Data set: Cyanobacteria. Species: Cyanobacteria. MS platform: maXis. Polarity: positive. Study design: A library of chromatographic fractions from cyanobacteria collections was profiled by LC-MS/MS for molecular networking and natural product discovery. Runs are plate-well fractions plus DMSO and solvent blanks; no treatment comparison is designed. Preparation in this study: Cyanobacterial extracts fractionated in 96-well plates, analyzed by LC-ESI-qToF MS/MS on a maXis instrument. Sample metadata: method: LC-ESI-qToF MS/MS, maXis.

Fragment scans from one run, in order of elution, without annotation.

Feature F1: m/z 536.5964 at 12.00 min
| M/Z | Int. |
| --- | --- |
| 534.828 | 26 |
| 534.459 | 47 |
| 534.371 | 26 |
| 533.843 | 34 |
| 533.549 | 31 |
| 533.328 | 47 |
| 503.180 | 26 |
| 494.596 | 28 |
| 494.525 | 44 |
| 492.514 | 27 |
| 401.938 | 29 |
| 382.405 | 30 |
| 362.920 | 47 |
| 340.352 | 30 |
| 332.841 | 26 |
| 320.800 | 34 |
| 316.792 | 30 |
| 312.323 | 26 |
| 297.070 | 29 |
| 285.295 | 27 |
| 284.297 | 100 |
| 283.320 | 27 |
| 282.316 | 51 |
| 281.293 | 56 |
| 278.865 | 29 |
| 266.288 | 25 |
| 265.968 | 81 |
| 264.984 | 26 |
| 227.952 | 25 |
| 226.950 | 28 |
| 200.959 | 37 |
| 158.970 | 27 |

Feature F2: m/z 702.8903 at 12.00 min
| M/Z | Int. |
| --- | --- |
| 700.310 | 7 |
| 699.492 | 9 |
| 698.981 | 12 |
| 687.451 | 7 |
| 680.902 | 7 |
| 672.427 | 7 |
| 671.911 | 7 |
| 665.437 | 9 |
| 663.455 | 56 |
| 634.879 | 14 |
| 607.388 | 36 |
| 568.897 | 8 |
| 566.890 | 20 |
| 551.829 | 7 |
| 551.335 | 18 |
| 517.414 | 8 |
| 499.911 | 10 |
| 498.905 | 29 |
| 495.267 | 37 |
| 439.203 | 13 |
| 439.152 | 8 |
| 430.916 | 100 |
| 428.870 | 8 |
| 401.946 | 7 |
| 362.927 | 39 |
| 298.929 | 7 |
| 294.943 | 11 |
| 276.938 | 8 |
| 253.884 | 7 |
| 228.951 | 11 |
| 226.954 | 61 |
| 209.919 | 7 |
| 164.113 | 7 |
| 158.964 | 36 |
| 156.947 | 9 |
| 145.109 | 9 |

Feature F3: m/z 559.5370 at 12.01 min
| M/Z | Int. |
| --- | --- |
| 557.507 | 48 |
| 556.524 | 59 |
| 495.345 | 55 |
| 471.209 | 56 |
| 461.372 | 52 |
| 425.132 | 53 |
| 419.227 | 59 |
| 393.304 | 48 |
| 363.937 | 65 |
| 291.125 | 64 |
| 283.280 | 52 |
| 281.293 | 60 |
| 272.978 | 55 |
| 226.952 | 100 |
| 216.937 | 61 |
| 216.917 | 57 |

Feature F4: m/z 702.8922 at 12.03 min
| M/Z | Int. |
| --- | --- |
| 702.898 | 7 |
| 700.509 | 6 |
| 699.983 | 6 |
| 699.495 | 8 |
| 663.451 | 28 |
| 657.829 | 6 |
| 613.517 | 8 |
| 607.384 | 16 |
| 567.884 | 6 |
| 566.894 | 18 |
| 551.332 | 28 |
| 513.004 | 7 |
| 508.582 | 7 |
| 499.892 | 9 |
| 498.906 | 12 |
| 495.267 | 39 |
| 439.206 | 18 |
| 430.912 | 60 |
| 428.944 | 6 |
| 420.837 | 6 |
| 397.051 | 7 |
| 362.925 | 30 |
| 337.179 | 6 |
| 327.086 | 7 |
| 294.937 | 15 |
| 291.902 | 6 |
| 287.215 | 6 |
| 268.964 | 6 |
| 265.963 | 7 |
| 242.922 | 6 |
| 227.945 | 6 |
| 226.952 | 100 |
| 218.958 | 6 |
| 162.135 | 8 |
| 158.966 | 22 |
| 49.978 | 6 |

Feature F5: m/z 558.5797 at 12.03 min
| M/Z | Int. |
| --- | --- |
| 556.554 | 52 |
| 555.848 | 60 |
| 555.387 | 48 |
| 555.326 | 57 |
| 545.266 | 45 |
| 538.335 | 54 |
| 516.511 | 63 |
| 502.880 | 47 |
| 491.913 | 45 |
| 489.475 | 43 |
| 442.277 | 40 |
| 432.992 | 44 |
| 425.156 | 59 |
| 422.881 | 40 |
| 362.154 | 49 |
| 352.902 | 100 |
| 298.027 | 69 |
| 270.982 | 40 |
| 270.314 | 43 |
| 243.033 | 49 |
| 226.954 | 54 |
| 158.964 | 67 |
| 157.044 | 52 |

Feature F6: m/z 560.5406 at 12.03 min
| M/Z | Int. |
| --- | --- |
| 558.557 | 100 |
| 557.984 | 10 |
| 557.500 | 9 |
| 557.429 | 9 |
| 556.730 | 11 |
| 529.813 | 12 |
| 521.777 | 9 |
| 521.349 | 12 |
| 516.490 | 9 |
| 514.479 | 10 |
| 507.582 | 10 |
| 495.114 | 10 |
| 493.112 | 7 |
| 484.389 | 10 |
| 448.055 | 12 |
| 447.351 | 10 |
| 437.052 | 10 |
| 427.136 | 12 |
| 422.898 | 11 |
| 379.285 | 9 |
| 360.240 | 11 |
| 357.123 | 12 |
| 348.364 | 12 |
| 313.195 | 11 |
| 292.168 | 10 |
| 289.906 | 14 |
| 226.947 | 11 |
| 218.926 | 9 |
| 187.057 | 11 |
| 166.158 | 10 |
| 158.967 | 13 |
| 135.004 | 12 |
| 111.113 | 13 |

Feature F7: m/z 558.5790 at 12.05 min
| M/Z | Int. |
| --- | --- |
| 556.443 | 78 |
| 556.351 | 80 |
| 555.772 | 73 |
| 555.599 | 69 |
| 555.341 | 76 |
| 555.298 | 69 |
| 555.186 | 88 |
| 541.300 | 80 |
| 537.583 | 71 |
| 482.298 | 69 |
| 450.759 | 88 |
| 430.904 | 69 |
| 425.125 | 65 |
| 425.057 | 88 |
| 422.881 | 80 |
| 420.886 | 69 |
| 354.911 | 86 |
| 343.225 | 75 |
| 297.231 | 100 |
| 255.049 | 69 |
| 226.952 | 67 |
| 222.970 | 76 |
| 217.092 | 88 |
| 158.966 | 65 |
| 142.938 | 86 |

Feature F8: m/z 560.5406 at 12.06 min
| M/Z | Int. |
| --- | --- |
| 558.639 | 6 |
| 558.560 | 100 |
| 558.440 | 8 |
| 557.364 | 8 |
| 521.354 | 9 |
| 513.369 | 9 |
| 493.114 | 9 |
| 431.102 | 9 |
| 397.201 | 8 |
| 354.895 | 9 |
| 352.908 | 13 |
| 348.173 | 8 |
| 330.843 | 16 |
| 308.319 | 8 |
| 304.001 | 12 |
| 287.337 | 8 |
| 284.285 | 10 |
| 279.930 | 9 |
| 269.219 | 9 |
| 268.299 | 9 |
| 226.948 | 15 |
| 218.917 | 10 |
| 129.985 | 10 |

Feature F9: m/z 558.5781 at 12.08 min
| M/Z | Int. |
| --- | --- |
| 556.561 | 58 |
| 556.289 | 58 |
| 555.352 | 57 |
| 531.519 | 65 |
| 521.332 | 55 |
| 517.363 | 58 |
| 493.123 | 62 |
| 436.807 | 57 |
| 427.145 | 54 |
| 425.138 | 52 |
| 362.927 | 62 |
| 358.146 | 54 |
| 358.004 | 57 |
| 357.154 | 82 |
| 354.286 | 77 |
| 338.346 | 63 |
| 305.913 | 88 |
| 247.218 | 66 |
| 245.232 | 58 |
| 226.949 | 77 |
| 218.905 | 54 |
| 218.249 | 60 |
| 216.922 | 62 |
| 213.129 | 94 |
| 200.951 | 54 |
| 169.954 | 75 |
| 158.967 | 100 |

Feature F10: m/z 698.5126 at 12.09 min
| M/Z | Int. |
| --- | --- |
| 696.666 | 16 |
| 696.616 | 12 |
| 696.008 | 7 |
| 695.620 | 7 |
| 695.559 | 9 |
| 665.493 | 9 |
| 634.955 | 6 |
| 634.870 | 6 |
| 633.231 | 8 |
| 629.071 | 7 |
| 587.266 | 7 |
| 566.957 | 6 |
| 566.887 | 28 |
| 537.579 | 8 |
| 498.910 | 21 |
| 496.568 | 7 |
| 488.437 | 6 |
| 461.427 | 6 |
| 460.407 | 6 |
| 459.399 | 6 |
| 451.402 | 6 |
| 430.915 | 33 |
| 395.189 | 7 |
| 378.255 | 8 |
| 362.938 | 11 |
| 337.103 | 6 |
| 336.927 | 7 |
| 320.867 | 8 |
| 311.295 | 6 |
| 293.104 | 10 |
| 287.199 | 14 |
| 229.158 | 6 |
| 227.951 | 7 |
| 226.952 | 100 |
| 226.035 | 8 |
| 158.965 | 20 |

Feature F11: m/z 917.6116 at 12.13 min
| M/Z | Int. |
| --- | --- |
| 886.559 | 13 |
| 885.557 | 34 |
| 859.579 | 15 |
| 843.561 | 14 |
| 799.549 | 12 |
| 784.840 | 13 |
| 724.129 | 11 |
| 677.296 | 13 |
| 642.274 | 12 |
| 640.290 | 16 |
| 639.288 | 47 |
| 634.867 | 12 |
| 608.254 | 29 |
| 607.257 | 62 |
| 606.247 | 30 |
| 580.265 | 43 |
| 579.260 | 100 |
| 566.245 | 29 |
| 565.976 | 11 |
| 565.249 | 36 |
| 553.280 | 26 |
| 546.242 | 20 |
| 521.251 | 17 |
| 507.148 | 14 |
| 503.242 | 18 |
| 494.558 | 20 |
| 480.250 | 20 |
| 446.998 | 11 |
| 430.905 | 13 |
| 362.927 | 25 |
| 313.960 | 13 |
| 294.941 | 21 |
| 270.978 | 11 |
| 257.100 | 13 |
| 244.923 | 11 |
| 226.953 | 38 |

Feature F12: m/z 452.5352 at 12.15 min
| M/Z | Int. |
| --- | --- |
| 450.464 | 65 |
| 450.356 | 70 |
| 413.252 | 70 |
| 386.860 | 72 |
| 385.182 | 76 |
| 318.868 | 94 |
| 315.152 | 69 |
| 311.319 | 74 |
| 297.295 | 65 |
| 269.221 | 100 |
| 261.030 | 93 |
| 259.273 | 76 |
| 258.041 | 94 |
| 210.067 | 74 |
| 201.108 | 91 |
| 190.984 | 44 |
| 159.077 | 76 |
| 127.033 | 78 |

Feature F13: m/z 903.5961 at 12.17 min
| M/Z | Int. |
| --- | --- |
| 899.490 | 11 |
| 885.569 | 12 |
| 879.747 | 10 |
| 839.484 | 12 |
| 837.460 | 13 |
| 770.857 | 14 |
| 704.870 | 10 |
| 702.866 | 20 |
| 661.301 | 14 |
| 637.302 | 10 |
| 634.874 | 16 |
| 626.272 | 25 |
| 625.261 | 38 |
| 609.255 | 12 |
| 607.256 | 16 |
| 606.302 | 9 |
| 575.269 | 9 |
| 569.769 | 9 |
| 568.885 | 10 |
| 566.878 | 25 |
| 566.237 | 16 |
| 565.245 | 42 |
| 539.299 | 10 |
| 538.261 | 34 |
| 537.233 | 9 |
| 521.249 | 16 |
| 504.244 | 10 |
| 503.242 | 20 |
| 502.241 | 12 |
| 498.901 | 10 |
| 430.921 | 19 |
| 362.928 | 17 |
| 294.940 | 11 |
| 226.950 | 100 |
| 200.944 | 9 |
| 158.962 | 23 |

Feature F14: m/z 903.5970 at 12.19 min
| M/Z | Int. |
| --- | --- |
| 900.746 | 15 |
| 899.700 | 15 |
| 887.530 | 11 |
| 886.555 | 18 |
| 885.556 | 20 |
| 838.839 | 34 |
| 837.479 | 15 |
| 771.862 | 13 |
| 770.852 | 57 |
| 702.869 | 49 |
| 668.988 | 13 |
| 634.880 | 52 |
| 627.275 | 18 |
| 626.269 | 33 |
| 625.263 | 61 |
| 624.250 | 21 |
| 608.256 | 21 |
| 607.257 | 30 |
| 582.294 | 12 |
| 581.269 | 13 |
| 566.889 | 47 |
| 566.254 | 16 |
| 565.245 | 53 |
| 547.233 | 19 |
| 539.262 | 19 |
| 538.254 | 53 |
| 537.249 | 64 |
| 521.248 | 12 |
| 503.246 | 27 |
| 498.903 | 38 |
| 494.560 | 14 |
| 469.318 | 13 |
| 430.915 | 32 |
| 362.927 | 37 |
| 226.952 | 100 |
| 158.965 | 27 |

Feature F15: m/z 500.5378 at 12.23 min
| M/Z | Int. |
| --- | --- |
| 497.578 | 12 |
| 497.291 | 5 |
| 497.250 | 4 |
| 430.924 | 5 |
| 388.855 | 4 |
| 362.926 | 14 |
| 339.177 | 4 |
| 294.937 | 11 |
| 294.697 | 4 |
| 280.265 | 4 |
| 234.183 | 5 |
| 228.955 | 4 |
| 227.960 | 4 |
| 226.952 | 100 |
| 174.062 | 5 |
| 164.927 | 6 |
| 158.964 | 13 |

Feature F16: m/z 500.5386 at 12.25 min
| M/Z | Int. |
| --- | --- |
| 498.803 | 5 |
| 498.577 | 7 |
| 497.572 | 7 |
| 494.563 | 5 |
| 479.329 | 5 |
| 475.016 | 5 |
| 463.287 | 5 |
| 453.363 | 5 |
| 433.215 | 5 |
| 430.910 | 8 |
| 379.928 | 4 |
| 363.032 | 4 |
| 362.924 | 23 |
| 319.136 | 6 |
| 295.958 | 6 |
| 294.937 | 6 |
| 228.958 | 6 |
| 228.104 | 5 |
| 226.952 | 100 |
| 225.192 | 6 |
| 214.213 | 5 |
| 208.956 | 5 |
| 182.130 | 5 |
| 159.962 | 4 |
| 158.964 | 11 |

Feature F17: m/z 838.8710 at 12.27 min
| M/Z | Int. |
| --- | --- |
| 702.864 | 27 |
| 699.091 | 6 |
| 679.000 | 7 |
| 667.454 | 5 |
| 635.906 | 6 |
| 634.876 | 14 |
| 568.888 | 7 |
| 567.898 | 7 |
| 566.889 | 36 |
| 524.461 | 5 |
| 500.401 | 6 |
| 498.901 | 8 |
| 465.226 | 7 |
| 461.336 | 5 |
| 432.937 | 6 |
| 431.918 | 10 |
| 430.917 | 8 |
| 373.347 | 6 |
| 369.203 | 7 |
| 362.970 | 6 |
| 362.923 | 29 |
| 326.923 | 6 |
| 294.934 | 9 |
| 275.326 | 6 |
| 256.165 | 7 |
| 252.879 | 5 |
| 250.149 | 6 |
| 244.926 | 6 |
| 228.958 | 8 |
| 227.949 | 6 |
| 226.951 | 100 |
| 213.954 | 6 |
| 191.186 | 6 |
| 175.124 | 6 |
| 121.082 | 6 |
| 69.056 | 5 |

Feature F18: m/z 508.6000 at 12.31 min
| M/Z | Int. |
| --- | --- |
| 506.569 | 41 |
| 506.525 | 73 |
| 506.416 | 40 |
| 505.575 | 44 |
| 505.522 | 35 |
| 494.577 | 38 |
| 492.508 | 68 |
| 471.786 | 33 |
| 470.335 | 38 |
| 468.977 | 35 |
| 464.508 | 81 |
| 459.210 | 34 |
| 441.297 | 38 |
| 441.152 | 34 |
| 440.779 | 35 |
| 439.188 | 39 |
| 439.153 | 100 |
| 417.975 | 41 |
| 408.018 | 42 |
| 378.835 | 38 |
| 374.883 | 37 |
| 372.156 | 38 |
| 371.161 | 98 |
| 369.883 | 48 |
| 362.919 | 33 |
| 336.817 | 34 |
| 301.179 | 39 |
| 282.311 | 38 |
| 270.314 | 35 |
| 268.302 | 37 |
| 260.140 | 36 |
| 256.303 | 43 |
| 255.293 | 37 |
| 254.287 | 63 |
| 226.948 | 34 |
| 82.089 | 44 |

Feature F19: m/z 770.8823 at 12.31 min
| M/Z | Int. |
| --- | --- |
| 767.727 | 5 |
| 767.611 | 5 |
| 702.861 | 7 |
| 661.820 | 5 |
| 634.875 | 10 |
| 613.350 | 5 |
| 567.889 | 8 |
| 566.893 | 14 |
| 566.013 | 5 |
| 560.614 | 4 |
| 524.379 | 5 |
| 509.142 | 6 |
| 498.903 | 34 |
| 492.552 | 5 |
| 478.471 | 5 |
| 470.326 | 5 |
| 431.910 | 8 |
| 430.981 | 6 |
| 430.920 | 23 |
| 429.978 | 5 |
| 363.943 | 6 |
| 362.926 | 20 |
| 361.234 | 5 |
| 357.149 | 5 |
| 294.941 | 9 |
| 283.972 | 7 |
| 268.298 | 5 |
| 231.931 | 5 |
| 227.952 | 6 |
| 226.951 | 100 |
| 163.165 | 4 |
| 160.971 | 4 |
| 158.964 | 18 |
| 118.049 | 7 |
| 108.086 | 4 |
| 90.982 | 4 |

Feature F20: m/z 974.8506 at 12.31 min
| M/Z | Int. |
| --- | --- |
| 972.778 | 9 |
| 972.691 | 11 |
| 933.257 | 10 |
| 872.850 | 10 |
| 843.883 | 11 |
| 838.851 | 24 |
| 813.304 | 10 |
| 771.866 | 13 |
| 770.852 | 39 |
| 704.901 | 9 |
| 703.881 | 9 |
| 702.869 | 45 |
| 692.257 | 9 |
| 666.840 | 9 |
| 650.432 | 9 |
| 641.474 | 10 |
| 634.887 | 9 |
| 567.883 | 10 |
| 566.890 | 13 |
| 529.065 | 9 |
| 499.902 | 9 |
| 495.564 | 9 |
| 494.567 | 9 |
| 461.259 | 9 |
| 458.119 | 10 |
| 452.314 | 9 |
| 430.911 | 28 |
| 362.927 | 44 |
| 336.934 | 9 |
| 295.941 | 9 |
| 294.937 | 19 |
| 244.923 | 9 |
| 234.003 | 10 |
| 226.951 | 100 |
| 226.903 | 9 |
| 158.968 | 16 |

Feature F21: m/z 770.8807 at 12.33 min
| M/Z | Int. |
| --- | --- |
| 767.823 | 9 |
| 702.862 | 17 |
| 636.872 | 14 |
| 634.873 | 44 |
| 621.455 | 11 |
| 568.890 | 9 |
| 568.454 | 10 |
| 567.894 | 12 |
| 566.889 | 95 |
| 499.904 | 13 |
| 498.901 | 67 |
| 490.866 | 9 |
| 469.935 | 10 |
| 466.557 | 10 |
| 466.205 | 11 |
| 442.259 | 10 |
| 431.928 | 9 |
| 430.916 | 99 |
| 379.928 | 9 |
| 362.930 | 53 |
| 354.169 | 10 |
| 343.940 | 11 |
| 294.936 | 14 |
| 292.957 | 9 |
| 285.131 | 10 |
| 268.977 | 9 |
| 243.185 | 10 |
| 226.952 | 100 |
| 224.953 | 9 |
| 219.099 | 12 |
| 209.045 | 12 |
| 188.144 | 10 |
| 165.920 | 9 |
| 158.963 | 78 |
| 122.094 | 10 |
| 108.082 | 9 |

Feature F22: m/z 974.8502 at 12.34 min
| M/Z | Int. |
| --- | --- |
| 972.517 | 9 |
| 906.844 | 11 |
| 902.848 | 9 |
| 891.866 | 11 |
| 872.919 | 11 |
| 840.501 | 13 |
| 839.860 | 9 |
| 838.841 | 10 |
| 807.824 | 9 |
| 772.854 | 11 |
| 770.883 | 14 |
| 702.867 | 56 |
| 634.877 | 15 |
| 597.485 | 9 |
| 592.804 | 9 |
| 566.884 | 16 |
| 515.914 | 13 |
| 498.919 | 18 |
| 496.921 | 10 |
| 466.536 | 11 |
| 443.235 | 10 |
| 432.925 | 10 |
| 430.911 | 34 |
| 377.256 | 10 |
| 363.917 | 9 |
| 362.931 | 45 |
| 320.859 | 9 |
| 311.011 | 9 |
| 294.936 | 21 |
| 274.970 | 11 |
| 270.994 | 11 |
| 265.963 | 9 |
| 228.955 | 10 |
| 227.956 | 15 |
| 226.951 | 100 |
| 156.991 | 10 |

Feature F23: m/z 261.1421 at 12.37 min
| M/Z | Int. |
| --- | --- |
| 259.140 | 64 |
| 259.115 | 100 |
| 259.023 | 46 |
| 241.159 | 66 |
| 226.268 | 51 |
| 218.151 | 59 |
| 190.978 | 51 |
| 182.210 | 56 |
| 174.124 | 60 |

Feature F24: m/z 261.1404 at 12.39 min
| M/Z | Int. |
| --- | --- |
| 259.202 | 55 |
| 259.098 | 55 |
| 259.019 | 100 |
| 220.953 | 49 |
| 190.980 | 55 |
| 185.953 | 59 |
| 178.982 | 58 |
| 173.073 | 73 |
| 152.985 | 51 |
| 135.054 | 55 |
| 121.969 | 71 |

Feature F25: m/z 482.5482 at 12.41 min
| M/Z | Int. |
| --- | --- |
| 480.552 | 100 |
| 479.469 | 30 |
| 479.347 | 38 |
| 464.261 | 30 |
| 441.301 | 34 |
| 422.897 | 36 |
| 414.269 | 43 |
| 413.278 | 47 |
| 412.913 | 42 |
| 405.489 | 32 |
| 373.243 | 32 |
| 371.336 | 52 |
| 345.008 | 37 |
| 324.323 | 30 |
| 314.178 | 34 |
| 286.298 | 36 |
| 282.314 | 57 |
| 278.908 | 30 |
| 258.285 | 42 |
| 254.276 | 46 |
| 245.101 | 34 |
| 230.252 | 56 |
| 226.954 | 69 |
| 226.247 | 30 |
| 216.928 | 35 |
| 201.038 | 44 |
| 173.021 | 36 |
| 146.081 | 66 |
| 107.966 | 40 |

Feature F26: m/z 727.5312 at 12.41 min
| M/Z | Int. |
| --- | --- |
| 704.448 | 9 |
| 690.076 | 7 |
| 687.442 | 29 |
| 686.755 | 10 |
| 686.436 | 56 |
| 685.434 | 100 |
| 685.300 | 7 |
| 682.843 | 8 |
| 663.463 | 10 |
| 663.409 | 9 |
| 634.883 | 8 |
| 613.484 | 7 |
| 597.412 | 7 |
| 592.814 | 7 |
| 573.419 | 7 |
| 566.889 | 9 |
| 523.600 | 6 |
| 480.219 | 8 |
| 469.313 | 6 |
| 447.321 | 8 |
| 430.899 | 8 |
| 421.049 | 8 |
| 388.856 | 11 |
| 385.179 | 9 |
| 375.253 | 7 |
| 329.079 | 6 |
| 320.861 | 7 |
| 317.904 | 11 |
| 312.311 | 11 |
| 294.943 | 8 |
| 250.165 | 7 |
| 226.950 | 20 |
| 218.920 | 7 |
| 179.102 | 7 |
| 161.057 | 7 |
| 158.962 | 17 |

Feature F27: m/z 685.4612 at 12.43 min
| M/Z | Int. |
| --- | --- |
| 683.951 | 16 |
| 683.580 | 39 |
| 683.537 | 13 |
| 683.429 | 100 |
| 682.644 | 13 |
| 682.378 | 13 |
| 663.721 | 16 |
| 659.635 | 16 |
| 643.511 | 13 |
| 619.338 | 15 |
| 566.874 | 24 |
| 522.603 | 21 |
| 511.570 | 13 |
| 498.963 | 12 |
| 474.383 | 13 |
| 470.943 | 15 |
| 449.871 | 14 |
| 447.914 | 13 |
| 447.885 | 12 |
| 446.340 | 13 |
| 429.054 | 14 |
| 415.266 | 16 |
| 411.345 | 12 |
| 391.013 | 13 |
| 367.082 | 12 |
| 325.298 | 12 |
| 323.184 | 16 |
| 322.866 | 13 |
| 309.798 | 13 |
| 277.921 | 15 |
| 226.949 | 37 |
| 217.928 | 13 |
| 197.976 | 12 |
| 184.888 | 14 |
| 158.961 | 27 |
| 64.044 | 13 |

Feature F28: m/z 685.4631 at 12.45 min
| M/Z | Int. |
| --- | --- |
| 683.576 | 25 |
| 683.431 | 100 |
| 682.638 | 25 |
| 682.528 | 23 |
| 682.365 | 22 |
| 665.712 | 25 |
| 614.347 | 22 |
| 566.901 | 23 |
| 566.581 | 33 |
| 550.346 | 21 |
| 547.097 | 23 |
| 537.919 | 23 |
| 523.602 | 22 |
| 522.587 | 45 |
| 456.327 | 23 |
| 430.918 | 35 |
| 430.341 | 22 |
| 410.188 | 22 |
| 403.228 | 25 |
| 402.318 | 28 |
| 401.336 | 24 |
| 382.077 | 22 |
| 381.085 | 21 |
| 371.028 | 27 |
| 362.938 | 35 |
| 357.138 | 24 |
| 330.239 | 22 |
| 325.058 | 33 |
| 297.206 | 22 |
| 264.987 | 22 |
| 252.876 | 22 |
| 226.953 | 62 |
| 214.155 | 22 |
| 193.079 | 24 |
| 158.965 | 28 |
| 122.096 | 25 |

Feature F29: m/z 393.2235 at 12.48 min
| M/Z | Int. |
| --- | --- |
| 391.222 | 35 |
| 390.254 | 30 |
| 360.126 | 31 |
| 355.350 | 36 |
| 353.342 | 30 |
| 350.806 | 32 |
| 339.892 | 52 |
| 325.134 | 32 |
| 323.163 | 32 |
| 323.116 | 38 |
| 263.195 | 41 |
| 260.940 | 35 |
| 256.973 | 40 |
| 239.106 | 36 |
| 226.951 | 33 |
| 225.114 | 32 |
| 188.980 | 33 |
| 177.108 | 31 |
| 168.935 | 38 |
| 158.963 | 100 |
| 149.023 | 35 |
| 103.102 | 34 |
| 90.973 | 32 |

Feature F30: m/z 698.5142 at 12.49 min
| M/Z | Int. |
| --- | --- |
| 696.633 | 9 |
| 696.562 | 12 |
| 695.944 | 8 |
| 695.531 | 11 |
| 666.925 | 8 |
| 655.324 | 17 |
| 634.878 | 15 |
| 633.405 | 9 |
| 630.118 | 10 |
| 566.886 | 28 |
| 565.597 | 8 |
| 558.990 | 10 |
| 519.056 | 9 |
| 500.918 | 9 |
| 498.900 | 15 |
| 496.926 | 9 |
| 481.288 | 8 |
| 460.398 | 15 |
| 430.916 | 41 |
| 427.864 | 8 |
| 422.083 | 8 |
| 362.925 | 32 |
| 359.187 | 10 |
| 352.803 | 8 |
| 340.329 | 11 |
| 311.297 | 18 |
| 294.939 | 17 |
| 274.182 | 8 |
| 271.896 | 11 |
| 226.951 | 100 |
| 218.923 | 10 |
| 164.122 | 9 |
| 158.965 | 21 |
| 136.109 | 11 |
| 135.085 | 10 |
| 93.040 | 9 |

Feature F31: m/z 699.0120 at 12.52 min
| M/Z | Int. |
| --- | --- |
| 696.616 | 12 |
| 665.450 | 7 |
| 655.283 | 6 |
| 634.878 | 20 |
| 632.431 | 6 |
| 629.559 | 6 |
| 566.890 | 44 |
| 564.532 | 6 |
| 542.619 | 6 |
| 530.871 | 6 |
| 530.261 | 8 |
| 500.900 | 7 |
| 498.903 | 18 |
| 474.362 | 7 |
| 451.862 | 6 |
| 446.997 | 8 |
| 431.918 | 5 |
| 430.916 | 87 |
| 420.796 | 7 |
| 362.931 | 37 |
| 311.282 | 6 |
| 301.179 | 5 |
| 301.123 | 7 |
| 294.938 | 7 |
| 277.182 | 6 |
| 226.952 | 100 |
| 226.921 | 5 |
| 226.840 | 8 |
| 174.146 | 8 |
| 161.929 | 6 |
| 158.963 | 15 |
